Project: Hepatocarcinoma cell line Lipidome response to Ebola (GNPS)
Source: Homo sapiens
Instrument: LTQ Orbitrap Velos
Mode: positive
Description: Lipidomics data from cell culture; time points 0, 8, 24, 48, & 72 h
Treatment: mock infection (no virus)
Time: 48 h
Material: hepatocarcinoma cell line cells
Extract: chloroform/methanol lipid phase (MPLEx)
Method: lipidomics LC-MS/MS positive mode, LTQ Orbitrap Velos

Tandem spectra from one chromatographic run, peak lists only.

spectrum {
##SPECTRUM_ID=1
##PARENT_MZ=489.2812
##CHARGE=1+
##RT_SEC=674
# m/z (Th) | rel. int.
229.270 | 5
241.278 | 4
243.011 | 4
255.168 | 5
259.191 | 4
261.285 | 4
299.248 | 4
317.309 | 5
319.213 | 5
333.093 | 5
335.231 | 7
341.319 | 8
357.248 | 6
359.297 | 14
369.284 | 5
377.194 | 10
385.328 | 5
399.168 | 4
401.113 | 18
412.386 | 5
413.436 | 5
415.292 | 5
427.412 | 8
429.282 | 14
431.406 | 16
433.227 | 5
443.443 | 10
445.313 | 17
453.509 | 13
454.339 | 5
455.346 | 4
457.516 | 4
471.401 | 100
472.276 | 42
478.017 | 5
480.850 | 41
}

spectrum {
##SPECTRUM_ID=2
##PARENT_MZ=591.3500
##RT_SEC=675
# m/z (Th) | rel. int.
123.129 | 4
237.274 | 5
267.229 | 4
279.204 | 4
291.269 | 4
307.236 | 4
327.260 | 4
333.354 | 5
387.106 | 7
401.348 | 9
417.336 | 5
419.350 | 7
445.393 | 6
461.334 | 32
473.306 | 5
475.460 | 5
477.384 | 8
489.107 | 6
491.317 | 6
493.251 | 6
503.451 | 7
514.680 | 5
515.530 | 9
517.510 | 9
529.519 | 11
530.441 | 6
531.458 | 23
532.340 | 5
533.358 | 24
545.534 | 6
546.793 | 4
555.484 | 10
556.498 | 9
572.808 | 23
573.514 | 100
574.527 | 49
}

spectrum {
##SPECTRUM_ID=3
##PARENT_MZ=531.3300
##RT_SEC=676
# m/z (Th) | rel. int.
123.150 | 6
211.201 | 6
251.247 | 8
253.293 | 7
255.222 | 7
267.180 | 7
269.231 | 7
291.180 | 6
313.343 | 9
325.267 | 6
327.252 | 10
339.327 | 6
341.299 | 8
357.290 | 7
385.441 | 6
399.402 | 6
401.250 | 32
411.308 | 7
431.276 | 6
437.288 | 9
443.529 | 25
454.492 | 8
455.432 | 8
457.233 | 14
469.552 | 7
471.244 | 23
473.417 | 28
475.435 | 15
480.402 | 6
485.441 | 12
487.342 | 11
495.509 | 17
496.399 | 16
512.472 | 13
513.468 | 100
514.505 | 44
}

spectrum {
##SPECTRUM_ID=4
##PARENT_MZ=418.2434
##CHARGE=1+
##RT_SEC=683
# m/z (Th) | rel. int.
95.085 | 92
97.065 | 81
99.044 | 56
109.100 | 59
111.080 | 67
113.060 | 86
123.042 | 73
123.081 | 97
139.074 | 59
148.042 | 43
156.026 | 43
193.112 | 47
239.086 | 57
331.191 | 68
355.817 | 56
401.301 | 100
}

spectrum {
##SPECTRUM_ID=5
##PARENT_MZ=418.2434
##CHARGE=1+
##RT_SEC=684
# m/z (Th) | rel. int.
123.100 | 7
127.123 | 4
149.169 | 4
166.887 | 4
179.131 | 5
193.225 | 5
195.121 | 7
197.166 | 4
233.028 | 3
251.224 | 7
253.256 | 3
265.116 | 4
273.311 | 6
275.130 | 5
293.238 | 4
299.219 | 4
301.241 | 4
305.173 | 6
313.193 | 6
319.180 | 5
331.314 | 12
345.186 | 4
357.342 | 3
359.176 | 16
361.021 | 14
363.301 | 22
372.408 | 4
373.370 | 11
375.267 | 5
377.215 | 8
383.273 | 12
384.219 | 8
391.406 | 4
400.331 | 12
401.334 | 100
402.315 | 26
}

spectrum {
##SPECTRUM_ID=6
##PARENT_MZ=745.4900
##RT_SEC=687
# m/z (Th) | rel. int.
115.891 | 2
123.042 | 8
124.999 | 2
137.058 | 4
163.112 | 3
175.152 | 2
177.090 | 2
179.067 | 2
181.084 | 4
184.074 | 100
185.078 | 3
195.098 | 6
217.748 | 2
219.175 | 56
224.103 | 2
237.107 | 3
253.142 | 3
255.121 | 3
369.190 | 2
373.805 | 2
383.200 | 2
397.169 | 2
480.836 | 2
}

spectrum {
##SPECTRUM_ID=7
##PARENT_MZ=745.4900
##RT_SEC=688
# m/z (Th) | rel. int.
184.143 | 6
203.140 | 5
219.130 | 100
311.184 | 2
313.242 | 2
325.219 | 3
401.286 | 2
425.361 | 2
441.274 | 2
443.323 | 2
483.301 | 1
499.356 | 2
501.319 | 3
515.330 | 2
517.319 | 2
539.337 | 2
541.321 | 1
555.379 | 2
557.358 | 3
559.394 | 1
560.426 | 2
573.236 | 2
615.413 | 11
645.536 | 2
657.675 | 2
669.512 | 2
671.281 | 5
672.481 | 9
685.426 | 2
687.610 | 3
689.510 | 3
701.528 | 2
709.496 | 2
727.034 | 9
727.827 | 18
728.564 | 29
}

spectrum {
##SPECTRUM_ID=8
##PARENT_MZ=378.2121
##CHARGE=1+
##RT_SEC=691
# m/z (Th) | rel. int.
95.132 | 14
97.081 | 35
99.039 | 75
101.117 | 33
109.143 | 10
111.082 | 36
113.048 | 57
115.132 | 43
121.154 | 12
123.072 | 35
125.081 | 9
137.116 | 16
139.137 | 8
141.083 | 32
142.049 | 10
151.136 | 7
155.076 | 26
157.178 | 23
159.175 | 10
171.173 | 15
181.067 | 11
203.159 | 7
248.229 | 41
289.306 | 14
294.070 | 8
303.114 | 9
311.225 | 9
315.224 | 8
318.081 | 18
320.258 | 11
327.181 | 8
332.298 | 10
343.201 | 14
359.341 | 32
360.256 | 79
361.198 | 100
}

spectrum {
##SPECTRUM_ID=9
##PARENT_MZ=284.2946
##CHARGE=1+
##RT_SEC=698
# m/z (Th) | rel. int.
88.120 | 12
116.127 | 11
123.138 | 7
133.051 | 9
135.172 | 5
137.138 | 6
138.177 | 13
139.133 | 8
152.116 | 5
154.141 | 6
156.056 | 5
163.084 | 8
169.141 | 8
170.047 | 5
178.129 | 7
179.175 | 7
183.172 | 6
185.876 | 8
192.189 | 5
196.120 | 13
198.142 | 9
200.136 | 16
206.131 | 7
207.153 | 5
210.157 | 5
212.237 | 5
224.184 | 11
226.213 | 9
227.189 | 6
228.282 | 14
238.126 | 21
242.277 | 14
248.274 | 16
256.296 | 7
266.228 | 100
267.199 | 71
}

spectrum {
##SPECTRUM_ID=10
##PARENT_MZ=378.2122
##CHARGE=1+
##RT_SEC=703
# m/z (Th) | rel. int.
93.110 | 18
95.095 | 21
97.074 | 43
99.101 | 68
101.038 | 54
113.112 | 50
115.103 | 72
121.139 | 18
123.114 | 36
137.116 | 7
139.183 | 18
142.176 | 20
155.101 | 17
157.109 | 43
159.135 | 13
169.207 | 15
171.071 | 11
173.200 | 8
195.161 | 9
219.181 | 8
231.169 | 16
248.237 | 37
261.015 | 12
290.295 | 7
296.129 | 8
318.140 | 42
319.095 | 11
320.278 | 13
332.048 | 14
333.330 | 8
343.224 | 27
350.419 | 7
360.360 | 100
361.320 | 71
363.176 | 9
370.117 | 12
}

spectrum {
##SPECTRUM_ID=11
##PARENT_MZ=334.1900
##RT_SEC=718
# m/z (Th) | rel. int.
97.060 | 19
99.068 | 15
101.103 | 25
109.122 | 21
111.148 | 9
113.104 | 26
123.072 | 13
125.162 | 7
126.992 | 4
149.184 | 11
153.153 | 12
167.177 | 10
169.184 | 22
171.207 | 30
180.197 | 4
183.177 | 4
185.184 | 9
187.127 | 5
189.143 | 5
191.227 | 4
193.017 | 5
204.262 | 6
206.261 | 4
212.190 | 4
215.090 | 5
219.110 | 5
234.285 | 5
270.303 | 5
274.159 | 6
288.327 | 10
289.285 | 5
299.216 | 12
306.291 | 4
316.235 | 87
317.233 | 100
325.274 | 4
}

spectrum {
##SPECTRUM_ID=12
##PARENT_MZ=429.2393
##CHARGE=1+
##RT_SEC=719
# m/z (Th) | rel. int.
123.064 | 10
137.094 | 5
179.095 | 9
181.108 | 9
195.078 | 12
197.047 | 8
209.127 | 8
211.143 | 12
223.202 | 11
239.093 | 8
253.249 | 6
255.153 | 15
282.081 | 5
295.074 | 6
297.251 | 8
299.188 | 19
309.339 | 17
311.312 | 18
313.219 | 8
316.272 | 7
317.315 | 6
325.245 | 7
341.145 | 47
355.267 | 9
368.259 | 5
369.224 | 25
370.255 | 5
371.198 | 18
373.239 | 9
383.140 | 13
385.242 | 8
393.306 | 18
394.256 | 9
410.311 | 15
411.284 | 100
412.353 | 38
}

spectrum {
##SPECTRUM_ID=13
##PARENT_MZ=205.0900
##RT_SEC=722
# m/z (Th) | rel. int.
109.141 | 7
111.031 | 3
123.062 | 5
133.134 | 2
135.169 | 14
141.095 | 2
145.068 | 12
147.176 | 15
147.933 | 2
149.035 | 100
151.112 | 1
159.177 | 9
162.086 | 3
163.167 | 23
163.973 | 4
187.115 | 42
190.081 | 1
}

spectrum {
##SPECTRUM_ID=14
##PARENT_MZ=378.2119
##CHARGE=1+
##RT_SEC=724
# m/z (Th) | rel. int.
93.127 | 7
99.075 | 31
101.102 | 18
109.135 | 6
111.104 | 15
113.126 | 43
115.142 | 50
123.120 | 26
125.155 | 12
127.135 | 5
137.134 | 7
139.170 | 8
143.158 | 7
151.152 | 6
155.024 | 12
157.133 | 22
179.216 | 5
193.148 | 7
195.202 | 7
205.154 | 5
231.126 | 12
248.192 | 39
259.299 | 5
287.241 | 6
289.308 | 7
299.967 | 5
306.371 | 6
311.350 | 5
318.207 | 12
327.274 | 6
335.178 | 9
343.204 | 20
350.408 | 5
359.414 | 22
360.384 | 100
361.346 | 45
}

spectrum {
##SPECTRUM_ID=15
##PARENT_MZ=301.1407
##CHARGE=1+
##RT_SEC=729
# m/z (Th) | rel. int.
101.116 | 10
113.072 | 16
123.147 | 12
127.096 | 6
129.102 | 23
148.192 | 7
151.176 | 8
153.191 | 10
161.143 | 8
165.208 | 9
171.191 | 27
177.216 | 14
179.190 | 4
183.030 | 4
189.139 | 70
195.207 | 5
207.254 | 4
209.201 | 6
211.163 | 4
213.138 | 10
215.227 | 5
223.253 | 12
227.231 | 26
237.221 | 9
240.290 | 30
241.223 | 40
243.266 | 14
245.130 | 14
255.221 | 33
257.113 | 12
259.261 | 33
265.217 | 11
273.277 | 11
282.290 | 11
283.261 | 100
284.302 | 37
}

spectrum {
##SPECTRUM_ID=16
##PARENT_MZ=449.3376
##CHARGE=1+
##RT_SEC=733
# m/z (Th) | rel. int.
99.131 | 3
123.061 | 6
141.185 | 3
157.206 | 3
165.168 | 3
170.156 | 5
191.156 | 3
205.174 | 6
237.248 | 5
251.199 | 4
262.942 | 3
277.222 | 4
279.232 | 4
291.090 | 7
305.227 | 5
307.357 | 4
309.196 | 3
319.312 | 10
335.252 | 7
349.300 | 8
361.285 | 13
375.236 | 4
377.264 | 4
387.473 | 8
389.322 | 20
391.370 | 15
393.007 | 5
403.341 | 9
405.289 | 3
407.358 | 6
413.278 | 15
414.174 | 4
421.388 | 4
430.728 | 7
431.359 | 100
432.204 | 15
}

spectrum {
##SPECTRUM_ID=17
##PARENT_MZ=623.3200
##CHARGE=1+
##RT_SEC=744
# m/z (Th) | rel. int.
147.117 | 10
148.121 | 5
189.164 | 3
190.167 | 2
223.052 | 3
239.047 | 3
244.998 | 10
280.118 | 2
295.110 | 4
296.113 | 3
321.029 | 4
322.032 | 2
377.092 | 9
378.096 | 8
433.155 | 54
434.158 | 79
435.160 | 12
510.191 | 2
566.252 | 4
623.318 | 100
}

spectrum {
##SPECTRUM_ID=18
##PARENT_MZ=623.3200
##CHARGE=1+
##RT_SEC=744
# m/z (Th) | rel. int.
215.110 | 5
216.189 | 4
223.131 | 4
239.134 | 5
241.260 | 4
242.238 | 5
271.282 | 6
272.256 | 8
279.159 | 7
280.171 | 6
295.144 | 5
296.161 | 4
321.114 | 6
335.232 | 6
336.227 | 8
351.258 | 5
352.259 | 7
377.161 | 11
378.160 | 10
433.254 | 66
434.213 | 100
435.179 | 16
453.170 | 5
454.206 | 9
509.293 | 11
510.262 | 35
511.283 | 7
565.411 | 13
566.340 | 83
567.327 | 22
}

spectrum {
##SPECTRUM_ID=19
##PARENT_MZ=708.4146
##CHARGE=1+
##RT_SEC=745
# m/z (Th) | rel. int.
145.080 | 5
187.158 | 4
295.277 | 5
308.272 | 6
347.384 | 4
355.366 | 6
394.732 | 3
416.200 | 4
417.255 | 2
437.492 | 5
445.045 | 4
447.291 | 3
448.090 | 3
450.007 | 2
464.295 | 3
485.360 | 4
492.885 | 5
502.578 | 2
506.506 | 3
518.085 | 3
521.553 | 4
560.421 | 3
566.495 | 3
576.499 | 4
578.453 | 4
594.501 | 9
619.616 | 3
621.425 | 100
622.325 | 24
649.424 | 4
650.378 | 9
663.518 | 4
672.745 | 3
673.475 | 9
690.646 | 9
691.578 | 17
}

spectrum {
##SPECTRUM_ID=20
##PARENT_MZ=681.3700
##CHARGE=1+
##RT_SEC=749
# m/z (Th) | rel. int.
184.072 | 4
195.193 | 2
222.210 | 2
321.331 | 2
323.152 | 3
331.098 | 2
347.321 | 2
363.251 | 3
365.299 | 6
367.174 | 2
373.196 | 3
411.261 | 2
419.405 | 2
433.429 | 3
435.224 | 3
451.290 | 4
453.206 | 4
466.286 | 2
475.298 | 3
503.660 | 2
509.339 | 4
523.545 | 3
551.474 | 6
567.428 | 3
583.453 | 6
602.445 | 2
607.352 | 4
621.434 | 41
622.529 | 100
623.475 | 8
625.493 | 5
636.734 | 2
639.482 | 30
662.645 | 3
663.672 | 6
672.836 | 6
}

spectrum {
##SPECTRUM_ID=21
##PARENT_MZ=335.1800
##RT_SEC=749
# m/z (Th) | rel. int.
159.148 | 2
195.141 | 2
197.238 | 3
205.207 | 5
213.240 | 6
215.226 | 9
223.073 | 22
243.293 | 41
249.271 | 1
261.255 | 2
269.317 | 1
271.304 | 32
277.172 | 9
279.113 | 100
281.336 | 6
283.247 | 4
289.334 | 1
295.280 | 3
305.083 | 1
317.374 | 7
}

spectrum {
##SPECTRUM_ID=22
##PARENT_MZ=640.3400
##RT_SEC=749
# m/z (Th) | rel. int.
216.182 | 2
272.342 | 2
331.204 | 2
353.332 | 2
354.372 | 2
363.109 | 2
366.399 | 2
369.433 | 2
371.273 | 2
376.981 | 3
381.394 | 2
383.285 | 3
387.264 | 4
388.293 | 6
433.399 | 15
434.229 | 20
435.162 | 2
446.544 | 2
455.507 | 2
462.443 | 2
495.440 | 2
510.317 | 6
520.334 | 2
528.336 | 3
542.551 | 4
552.449 | 2
566.342 | 3
580.642 | 3
582.382 | 4
583.391 | 11
584.463 | 39
595.507 | 2
605.633 | 3
622.348 | 11
623.432 | 100
624.248 | 2
}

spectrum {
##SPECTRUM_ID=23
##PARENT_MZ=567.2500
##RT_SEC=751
# m/z (Th) | rel. int.
99.865 | 2
126.042 | 3
147.117 | 5
153.824 | 3
182.947 | 3
214.176 | 3
215.143 | 6
216.147 | 5
224.055 | 5
239.049 | 4
247.180 | 3
251.166 | 3
271.207 | 3
272.208 | 3
279.112 | 5
279.689 | 3
280.118 | 6
322.032 | 4
345.085 | 3
345.189 | 3
377.092 | 24
378.095 | 30
379.097 | 8
398.060 | 4
455.130 | 9
510.188 | 15
511.194 | 27
527.569 | 3
567.253 | 100
}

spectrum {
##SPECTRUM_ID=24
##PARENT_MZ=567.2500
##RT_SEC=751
# m/z (Th) | rel. int.
215.216 | 2
216.171 | 3
217.239 | 1
241.244 | 2
242.274 | 2
243.289 | 3
271.264 | 5
272.258 | 7
273.254 | 4
279.204 | 4
280.167 | 3
281.269 | 3
335.350 | 6
336.271 | 10
337.288 | 8
377.212 | 1
378.223 | 2
453.280 | 1
454.203 | 5
455.195 | 5
507.536 | 1
509.305 | 11
510.311 | 72
511.298 | 100
548.567 | 2
549.512 | 2
}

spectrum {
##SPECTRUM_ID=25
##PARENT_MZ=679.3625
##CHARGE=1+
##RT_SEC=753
# m/z (Th) | rel. int.
184.109 | 100
185.199 | 7
199.209 | 17
212.242 | 6
251.218 | 10
253.318 | 7
323.198 | 8
334.836 | 6
338.247 | 8
365.203 | 6
397.264 | 5
402.484 | 7
407.420 | 10
409.333 | 10
435.223 | 12
436.852 | 6
445.670 | 5
465.354 | 5
475.408 | 14
484.884 | 6
492.398 | 5
505.194 | 6
515.684 | 6
520.425 | 6
523.854 | 18
565.306 | 5
587.584 | 10
591.384 | 5
617.353 | 12
633.607 | 6
635.592 | 6
643.358 | 8
649.416 | 5
660.649 | 6
661.414 | 10
662.556 | 21
}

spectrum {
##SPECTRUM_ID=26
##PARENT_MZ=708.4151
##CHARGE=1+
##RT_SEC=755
# m/z (Th) | rel. int.
157.101 | 12
177.126 | 13
184.144 | 37
211.124 | 13
293.291 | 14
325.343 | 14
331.655 | 15
364.380 | 20
423.230 | 17
441.809 | 12
444.269 | 13
464.505 | 20
476.340 | 11
488.404 | 13
500.278 | 11
502.304 | 21
517.405 | 10
520.438 | 26
521.511 | 23
533.360 | 13
570.367 | 10
577.559 | 18
580.495 | 10
620.563 | 19
621.383 | 81
622.343 | 28
648.559 | 28
649.489 | 11
650.388 | 20
663.423 | 15
664.061 | 25
673.530 | 38
676.446 | 16
689.259 | 13
690.622 | 100
691.738 | 16
}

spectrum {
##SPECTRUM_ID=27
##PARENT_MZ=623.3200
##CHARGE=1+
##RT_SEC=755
# m/z (Th) | rel. int.
147.117 | 9
148.121 | 4
189.164 | 2
190.168 | 2
223.052 | 2
239.047 | 3
244.998 | 8
246.002 | 2
279.115 | 2
280.118 | 2
295.109 | 3
296.113 | 3
321.029 | 3
322.032 | 2
377.092 | 6
378.095 | 6
433.155 | 41
434.158 | 65
435.161 | 12
510.190 | 2
566.251 | 3
623.318 | 100
}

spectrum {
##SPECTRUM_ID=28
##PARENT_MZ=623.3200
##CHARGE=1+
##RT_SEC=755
# m/z (Th) | rel. int.
159.094 | 2
215.191 | 6
216.157 | 4
217.187 | 2
223.117 | 3
239.094 | 2
241.244 | 6
242.264 | 7
245.220 | 2
271.221 | 9
272.207 | 11
273.237 | 5
279.105 | 6
280.160 | 6
281.201 | 2
295.107 | 3
296.272 | 2
321.141 | 3
335.241 | 9
336.244 | 14
337.237 | 6
351.368 | 2
377.104 | 5
378.102 | 4
433.263 | 28
434.224 | 41
435.214 | 9
453.158 | 2
454.230 | 6
455.276 | 3
509.289 | 8
510.276 | 35
511.282 | 33
565.296 | 10
566.371 | 80
567.324 | 100
}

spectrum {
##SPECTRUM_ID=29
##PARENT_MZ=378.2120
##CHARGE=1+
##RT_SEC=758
# m/z (Th) | rel. int.
95.121 | 22
101.116 | 31
111.143 | 50
113.130 | 59
115.131 | 66
123.127 | 51
137.052 | 18
139.131 | 11
142.117 | 17
151.164 | 14
155.174 | 21
157.153 | 37
159.108 | 18
171.179 | 17
179.210 | 7
181.115 | 9
227.117 | 12
231.238 | 21
234.123 | 8
248.303 | 55
262.116 | 10
287.197 | 18
289.257 | 15
300.694 | 8
306.176 | 9
311.356 | 8
318.123 | 25
321.254 | 11
336.278 | 14
342.335 | 18
343.286 | 19
359.380 | 23
360.307 | 97
361.234 | 100
361.844 | 7
363.317 | 9
}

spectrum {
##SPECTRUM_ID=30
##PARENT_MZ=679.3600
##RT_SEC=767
# m/z (Th) | rel. int.
184.051 | 100
185.153 | 7
349.244 | 4
365.339 | 3
375.333 | 3
417.420 | 3
421.234 | 3
435.400 | 5
450.126 | 3
451.402 | 4
461.296 | 3
475.434 | 4
477.301 | 3
479.474 | 3
489.452 | 3
490.745 | 4
491.387 | 3
535.377 | 4
547.331 | 4
549.249 | 20
579.547 | 4
588.491 | 3
590.911 | 4
591.603 | 3
605.513 | 6
617.561 | 4
618.813 | 4
619.473 | 11
620.736 | 3
621.455 | 8
623.424 | 7
635.492 | 5
647.241 | 3
660.553 | 6
661.578 | 51
662.602 | 35
}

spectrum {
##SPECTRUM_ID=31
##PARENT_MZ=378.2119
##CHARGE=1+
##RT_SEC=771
# m/z (Th) | rel. int.
83.112 | 9
99.116 | 51
101.096 | 26
111.138 | 25
113.040 | 34
115.126 | 53
123.125 | 36
125.103 | 12
131.137 | 7
133.104 | 6
141.136 | 23
142.180 | 10
155.131 | 6
157.104 | 32
159.069 | 8
163.046 | 7
171.148 | 14
177.215 | 9
181.135 | 6
191.161 | 10
227.236 | 10
231.124 | 9
246.259 | 6
248.179 | 48
274.316 | 6
277.338 | 6
287.211 | 11
290.318 | 12
318.322 | 9
327.206 | 9
332.678 | 9
343.278 | 11
350.202 | 6
359.326 | 22
360.383 | 100
361.252 | 44
}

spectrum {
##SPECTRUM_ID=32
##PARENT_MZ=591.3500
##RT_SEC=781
# m/z (Th) | rel. int.
211.150 | 6
255.279 | 7
265.184 | 5
291.192 | 7
311.710 | 6
321.041 | 7
345.197 | 7
347.229 | 6
375.121 | 7
377.267 | 7
387.434 | 9
401.276 | 9
403.272 | 8
405.364 | 7
417.298 | 7
421.335 | 6
433.402 | 5
459.130 | 9
461.195 | 35
477.367 | 5
487.309 | 5
491.341 | 9
503.280 | 21
515.409 | 7
517.237 | 7
529.322 | 11
531.230 | 26
532.276 | 10
533.275 | 28
545.500 | 10
547.359 | 8
555.455 | 11
556.420 | 13
572.680 | 18
573.446 | 100
574.415 | 65
}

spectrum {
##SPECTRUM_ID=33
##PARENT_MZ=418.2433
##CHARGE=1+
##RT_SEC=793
# m/z (Th) | rel. int.
85.081 | 33
99.102 | 4
113.130 | 6
123.116 | 7
127.089 | 91
149.113 | 8
167.172 | 8
195.022 | 4
197.096 | 5
203.132 | 5
233.177 | 3
235.245 | 3
249.210 | 3
261.209 | 8
275.178 | 95
279.314 | 10
287.114 | 4
289.214 | 7
293.214 | 54
299.029 | 4
307.239 | 3
319.340 | 7
331.328 | 9
345.174 | 7
359.315 | 19
360.170 | 4
361.311 | 14
363.216 | 28
373.092 | 10
375.290 | 5
377.366 | 6
383.267 | 18
384.254 | 5
400.346 | 9
401.346 | 100
402.293 | 17
}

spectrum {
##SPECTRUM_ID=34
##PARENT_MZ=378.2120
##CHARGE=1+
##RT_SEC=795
# m/z (Th) | rel. int.
97.070 | 43
98.106 | 9
99.046 | 84
101.112 | 43
109.145 | 26
111.046 | 37
113.106 | 44
115.073 | 50
123.057 | 39
137.147 | 14
141.158 | 32
142.171 | 19
152.035 | 10
157.063 | 30
165.120 | 14
171.196 | 16
173.147 | 8
179.149 | 11
191.187 | 13
197.205 | 8
231.177 | 13
248.203 | 34
266.218 | 8
289.284 | 10
295.342 | 9
318.209 | 18
327.188 | 8
333.357 | 9
336.390 | 11
342.327 | 12
343.136 | 26
350.121 | 9
359.411 | 13
360.419 | 100
361.349 | 70
363.362 | 8
}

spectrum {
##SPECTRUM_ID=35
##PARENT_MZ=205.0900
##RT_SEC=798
# m/z (Th) | rel. int.
111.018 | 6
121.100 | 8
123.161 | 8
131.168 | 1
133.014 | 1
145.053 | 5
147.110 | 18
149.052 | 100
159.178 | 8
162.033 | 2
163.195 | 32
164.093 | 4
177.139 | 13
187.200 | 42
194.035 | 1
}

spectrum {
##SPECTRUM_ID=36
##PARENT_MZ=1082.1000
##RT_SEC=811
# m/z (Th) | rel. int.
573.161 | 66
601.122 | 100
602.015 | 2
605.845 | 1
619.196 | 15
921.722 | 1
1063.370 | 9
1064.647 | 37
1065.278 | 99
}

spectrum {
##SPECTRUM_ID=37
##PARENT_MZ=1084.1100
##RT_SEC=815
# m/z (Th) | rel. int.
443.223 | 3
573.185 | 12
574.173 | 28
575.210 | 15
601.117 | 13
602.229 | 21
603.242 | 32
609.434 | 4
621.387 | 5
633.903 | 3
652.759 | 3
708.366 | 6
737.641 | 4
739.526 | 3
767.740 | 4
825.614 | 3
839.764 | 6
863.234 | 4
872.856 | 3
894.473 | 4
895.588 | 4
898.592 | 3
953.687 | 4
954.727 | 4
963.667 | 4
965.004 | 3
997.909 | 6
999.476 | 4
1006.018 | 3
1010.006 | 5
1024.912 | 4
1048.532 | 7
1054.562 | 4
1065.992 | 31
1067.115 | 100
1068.037 | 4
}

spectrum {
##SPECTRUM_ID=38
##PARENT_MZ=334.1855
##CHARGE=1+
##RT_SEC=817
# m/z (Th) | rel. int.
79.086 | 4
85.094 | 3
97.128 | 22
99.104 | 12
101.101 | 26
109.126 | 29
113.130 | 20
123.140 | 11
123.994 | 7
125.058 | 6
137.126 | 8
139.169 | 7
141.072 | 7
143.020 | 3
155.090 | 8
157.129 | 17
167.021 | 13
169.083 | 20
179.199 | 7
204.141 | 16
213.255 | 6
222.175 | 9
238.239 | 9
239.183 | 5
243.174 | 12
260.256 | 4
271.253 | 8
274.252 | 16
276.229 | 9
278.225 | 4
288.353 | 8
297.968 | 5
299.201 | 17
300.339 | 5
316.304 | 65
317.261 | 100
}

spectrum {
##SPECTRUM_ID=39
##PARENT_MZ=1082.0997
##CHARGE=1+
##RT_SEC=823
# m/z (Th) | rel. int.
309.107 | 3
317.288 | 3
323.300 | 3
383.244 | 4
445.181 | 3
473.161 | 3
501.207 | 2
538.152 | 2
555.428 | 2
573.113 | 48
574.106 | 2
601.052 | 74
603.551 | 2
619.071 | 12
651.361 | 2
658.185 | 3
701.163 | 3
727.200 | 5
752.780 | 4
809.679 | 2
812.528 | 4
837.596 | 5
893.894 | 3
901.840 | 2
921.666 | 5
924.762 | 3
951.647 | 6
961.657 | 3
993.766 | 3
1007.808 | 2
1009.446 | 2
1020.794 | 2
1063.016 | 3
1063.952 | 4
1065.023 | 100
1065.740 | 4
}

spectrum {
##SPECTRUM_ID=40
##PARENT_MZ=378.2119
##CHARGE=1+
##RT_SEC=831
# m/z (Th) | rel. int.
83.085 | 6
93.105 | 8
95.106 | 16
97.125 | 50
109.117 | 11
111.065 | 36
113.043 | 22
115.131 | 69
121.116 | 10
123.129 | 33
137.051 | 10
139.119 | 12
141.156 | 35
142.160 | 11
155.163 | 10
157.128 | 43
159.141 | 11
165.125 | 7
169.075 | 12
171.137 | 8
199.205 | 7
220.148 | 8
231.148 | 16
248.190 | 30
259.264 | 6
290.227 | 7
311.197 | 9
318.139 | 21
320.369 | 8
327.355 | 11
331.330 | 11
332.259 | 9
342.339 | 7
359.193 | 26
360.206 | 100
361.204 | 65
}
